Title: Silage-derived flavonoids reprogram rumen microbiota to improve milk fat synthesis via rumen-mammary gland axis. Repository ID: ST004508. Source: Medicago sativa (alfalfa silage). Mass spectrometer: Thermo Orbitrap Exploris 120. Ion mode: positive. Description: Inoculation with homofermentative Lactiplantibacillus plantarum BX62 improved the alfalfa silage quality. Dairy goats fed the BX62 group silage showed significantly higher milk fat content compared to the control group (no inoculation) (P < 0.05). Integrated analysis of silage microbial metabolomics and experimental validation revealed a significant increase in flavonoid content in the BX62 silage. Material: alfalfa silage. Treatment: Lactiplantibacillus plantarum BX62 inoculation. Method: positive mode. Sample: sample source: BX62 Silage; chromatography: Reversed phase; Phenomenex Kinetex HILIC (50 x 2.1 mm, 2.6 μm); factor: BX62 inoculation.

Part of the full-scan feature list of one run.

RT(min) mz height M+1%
0.52 137.0588 2.8e6 -
0.52 211.0388 2.1e6 -
0.52 219.0535 2.1e6 -
0.52 188.0228 1.3e6 -
0.52 289.0228 1.2e6 -
0.52 214.0386 1.2e6 -
0.53 335.1276 9.3e6 22
0.53 123.0334 5.7e6 -
0.53 189.0069 5.2e6 -
0.53 453.1545 4.6e6 28
0.53 158.0809 4.4e6 -
0.53 241.9979 3.3e6 -
0.53 102.0337 3.1e6 -
0.53 437.1769 3.0e6 34
0.53 233.0783 1.9e6 -
0.53 91.0358 1.8e6 -
0.53 168.0673 1.8e6 -
0.53 200.0915 1.5e6 -
0.53 175.1188 1.3e6 -
0.53 379.1712 1.2e6 -
0.53 484.2295 5.2e6 44
0.53 295.1650 2.6e6 -
0.53 354.0860 2.0e6 -
0.53 336.0750 1.9e6 -
0.53 485.1801 1.9e6 -
0.53 484.1764 1.7e6 -
0.53 139.0176 1.4e6 -
0.53 226.1548 1.3e6 -
0.54 247.0488 5.7e6 -
0.54 518.2137 5.5e6 43
0.54 94.5331 3.0e6 -
0.54 70.5142 2.2e6 -
0.54 519.1648 2.1e6 38
0.54 245.0595 2.0e6 -
0.54 217.0382 1.4e6 -
0.54 242.0699 1.3e6 -
0.54 323.1601 1.2e6 -
0.54 189.0432 7.2e6 -
0.54 342.1182 3.3e6 -
0.54 516.1391 1.6e6 -
0.55 166.0756 8.7e6 -
0.55 198.0072 8.3e6 -
0.55 98.9751 7.9e6 -
0.55 156.9805 4.2e6 -
0.55 111.0152 3.6e6 -
0.55 307.0334 2.6e6 -
0.55 91.0273 1.7e6 -
0.55 90.0280 1.4e6 -
0.55 350.1833 1.3e6 -
0.55 146.5387 1.3e6 -
0.55 158.0124 1.3e6 -
0.55 487.1389 6.6e6 31
0.55 306.0822 4.0e6 -
0.55 471.1615 3.9e6 40
0.55 88.1119 2.4e6 -
0.55 174.9911 1.8e6 -
0.56 323.0634 3.4e6 -
0.56 108.5124 2.8e6 -
0.57 98.5118 1.2e6 -
0.57 99.5071 3.6e6 -
0.57 167.0812 1.6e6 -
0.57 337.0696 1.4e6 -
0.58 179.1280 1.4e6 -
0.58 181.0282 2.4e6 -
0.59 213.9794 1.5e6 -
0.59 124.5257 1.3e6 -
0.60 134.0446 5.0e6 -
0.60 89.5065 3.7e6 -
0.60 148.0601 1.5e6 -
0.60 186.0338 1.4e6 -
0.60 127.0501 4.2e6 -
0.60 200.0229 2.5e6 -
0.60 90.5068 1.3e6 -
0.61 124.0282 1.3e6 -
0.61 248.0765 6.6e6 -
0.61 357.2130 3.2e6 -
0.61 77.0385 2.0e6 -
0.61 502.1499 1.3e6 -
0.62 203.0813 9.3e6 12
0.62 167.0840 8.2e6 -
0.62 300.1550 6.4e6 -
0.62 265.0580 5.8e6 -
0.62 281.1492 5.7e6 -
0.62 227.1025 5.5e6 -
0.62 289.1392 5.0e6 -
0.62 268.1039 4.5e6 -
0.62 385.0841 3.7e6 -
0.62 202.1437 3.4e6 -
0.62 443.6625 3.3e6 90
0.62 330.2022 2.6e6 -
0.62 418.1644 2.5e6 -
0.62 353.1339 2.3e6 -
0.62 254.0421 2.2e6 -
0.62 413.1556 2.1e6 -
0.62 556.1725 2.1e6 -
0.62 346.1968 2.1e6 -
0.62 459.6371 2.1e6 -
0.62 325.0791 1.8e6 -
0.62 381.2131 1.6e6 -
0.62 357.2498 1.6e6 -
